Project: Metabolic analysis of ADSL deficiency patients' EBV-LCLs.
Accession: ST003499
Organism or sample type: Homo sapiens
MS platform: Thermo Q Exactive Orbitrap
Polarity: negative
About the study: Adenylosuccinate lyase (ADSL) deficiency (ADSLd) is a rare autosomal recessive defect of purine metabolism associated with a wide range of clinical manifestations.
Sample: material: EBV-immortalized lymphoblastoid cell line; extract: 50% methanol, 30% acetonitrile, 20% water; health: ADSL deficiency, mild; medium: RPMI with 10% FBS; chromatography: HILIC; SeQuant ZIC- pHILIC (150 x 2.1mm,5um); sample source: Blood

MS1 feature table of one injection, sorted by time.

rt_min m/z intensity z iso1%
1.47 208.098 6.5e4 - -
1.49 584.358 2.5e5 1 31
1.49 436.284 2.2e5 - -
1.49 273.135 2.1e5 - -
1.49 464.315 1.8e5 - -
1.49 735.532 1.5e5 - -
1.49 478.295 1.3e5 - -
1.49 319.026 1.2e5 - -
1.49 173.118 1.1e5 - -
1.49 462.300 9.5e4 - -
1.49 762.548 9.4e4 - -
1.49 355.177 8.2e4 - -
1.49 426.298 6.1e4 - -
1.52 582.342 2.3e5 - -
1.52 339.182 1.5e5 - -
1.52 329.161 9.5e4 - -
1.52 452.279 7.8e4 - -
1.54 556.326 4.1e5 1 30
1.54 185.118 1.9e5 - -
1.54 127.897 1.4e5 - -
1.54 448.307 1.4e5 - -
1.54 153.092 1.4e5 - -
1.54 166.040 1.4e5 - -
1.54 307.112 1.1e5 - -
1.54 114.936 9.5e4 - -
1.54 167.038 9.0e4 - -
1.54 251.129 8.3e4 - -
1.54 195.103 7.2e4 - -
1.56 125.900 2.7e5 - -
1.56 317.161 1.0e5 - -
1.56 139.076 7.9e4 - -
1.56 137.061 6.5e4 - -
1.58 99.045 2.2e5 - -
1.58 229.108 1.9e5 - -
1.58 262.145 1.2e5 - -
1.58 193.087 8.1e4 - -
1.58 331.176 7.1e4 - -
1.60 225.008 1.5e5 - -
1.60 197.082 1.5e5 - -
1.60 255.124 1.2e5 - -
1.60 341.281 1.2e5 - -
1.62 241.108 2.4e5 - -
1.62 199.098 2.1e5 - -
1.62 183.103 1.6e5 - -
1.62 315.145 1.5e5 - -
1.62 239.093 1.5e5 - -
1.62 299.150 1.4e5 - -
1.62 211.098 1.4e5 - -
1.62 257.140 1.3e5 - -
1.62 225.113 1.3e5 - -
1.62 181.087 1.3e5 - -
1.62 151.076 1.3e5 - -
1.62 167.071 1.2e5 - -
1.62 289.129 1.2e5 - -
1.62 241.072 1.2e5 - -
1.62 301.166 1.1e5 - -
1.62 159.103 9.2e4 - -
1.62 201.113 9.1e4 - -
1.62 331.140 9.0e4 - -
1.62 345.156 8.9e4 - -
1.62 253.108 8.8e4 - -
1.62 213.113 8.8e4 - -
1.62 245.139 8.4e4 - -
1.62 209.082 7.4e4 - -
1.62 163.076 5.9e4 - -
1.62 327.234 4.9e4 - -
1.64 186.114 4.3e5 - -
1.64 231.087 4.3e5 - -
1.64 199.061 3.9e5 - -
1.64 187.061 3.7e5 - -
1.64 213.077 3.4e5 - -
1.64 243.087 3.0e5 - -
1.64 227.093 2.8e5 - -
1.64 242.104 2.6e5 - -
1.64 257.103 2.4e5 - -
1.64 259.119 2.4e5 - -
1.64 142.051 2.3e5 - -
1.64 215.056 2.3e5 - -
1.64 271.119 2.3e5 - -
1.64 217.072 2.2e5 - -
1.64 158.082 2.2e5 - -
1.64 226.109 2.0e5 - -
1.64 243.124 2.0e5 - -
1.64 313.130 2.0e5 - -
1.64 273.098 2.0e5 - -
1.64 203.093 1.9e5 - -
1.64 187.098 1.9e5 - -
1.64 233.103 1.9e5 - -
1.64 287.114 1.9e5 - -
1.64 227.129 1.8e5 - -
1.64 255.088 1.8e5 - -
1.64 217.108 1.7e5 - -
1.64 247.119 1.7e5 - -
1.64 259.082 1.7e5 - -
1.64 269.103 1.7e5 - -
1.64 301.130 1.6e5 - -
1.64 223.109 1.5e5 - -
1.64 131.071 1.5e5 - -
1.64 185.046 1.5e5 - -
1.64 285.135 1.5e5 - -
